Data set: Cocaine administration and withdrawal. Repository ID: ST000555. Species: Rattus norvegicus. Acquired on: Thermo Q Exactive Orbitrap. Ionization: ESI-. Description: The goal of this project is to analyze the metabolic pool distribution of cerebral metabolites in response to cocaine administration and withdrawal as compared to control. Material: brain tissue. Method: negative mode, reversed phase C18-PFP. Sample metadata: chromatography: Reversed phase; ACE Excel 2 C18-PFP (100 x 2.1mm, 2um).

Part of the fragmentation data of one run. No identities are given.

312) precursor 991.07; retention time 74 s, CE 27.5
strong (>30%): 485.23 665.06 666.10 827.19 828.08 912.11
medium (5-30%): 486.20 503.05 504.10 605.09 605.99 708.26 749.07 750.08 768.01 870.37 911.27 929.46 930.07
weak (<5%): 383.13 384.23 545.38 546.29 588.03 648.12 707.37 767.09 869.16

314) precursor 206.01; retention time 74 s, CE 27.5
strong (>30%): 161.95 187.95
medium (5-30%): 108.03
weak (<5%): 143.96 177.04

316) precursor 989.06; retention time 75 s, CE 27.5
strong (>30%): 485.20 665.04 826.99
medium (5-30%): 383.15 502.96 605.00 707.27 749.11 766.94 869.34 911.08 929.05
weak (<5%): 340.88 545.23 586.91 647.18

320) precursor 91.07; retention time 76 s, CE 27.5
strong (>30%): 91.05
medium (5-30%): 58.92 70.96
weak (<5%): 88.95

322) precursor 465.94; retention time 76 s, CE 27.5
strong (>30%): 222.99
medium (5-30%): 162.07 206.02
weak (<5%): 144.08 188.22 205.03 447.13

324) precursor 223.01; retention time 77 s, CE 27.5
strong (>30%): 206.10
medium (5-30%): 205.06

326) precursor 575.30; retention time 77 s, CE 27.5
strong (>30%): 494.11 515.28 536.12 545.03
medium (5-30%): 351.99 485.19 489.30 536.84 551.23
weak (<5%): 191.11 221.21 242.89 326.06 344.06 454.85 463.89 487.48 512.18 516.00 531.17

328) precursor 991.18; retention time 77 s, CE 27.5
strong (>30%): 665.01 666.11 749.11 827.16 828.11 912.20
medium (5-30%): 503.06 504.10 545.20 604.89 606.04 707.26 708.27 750.03 767.16 768.05 870.17 911.23 929.07 930.13 971.03 972.02
weak (<5%): 340.95 442.85 485.20 546.25 587.02 869.26

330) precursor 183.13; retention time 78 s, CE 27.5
strong (>30%): 164.94
medium (5-30%): 139.09
weak (<5%): 109.19 112.94 121.05 132.83 166.06 183.15

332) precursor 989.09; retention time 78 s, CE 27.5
strong (>30%): 665.21 827.09 911.14
medium (5-30%): 485.17 503.00 545.34 604.89 647.22 664.59 707.18 749.08 767.13 971.23
weak (<5%): 574.85 586.83 869.32 928.78 929.43 953.35

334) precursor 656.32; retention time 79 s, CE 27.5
strong (>30%): 575.04 596.29 617.21 626.23
medium (5-30%): 272.22 536.23 648.37
weak (<5%): 372.09 374.88 545.10 575.79 619.88

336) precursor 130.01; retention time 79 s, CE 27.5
strong (>30%): 130.10
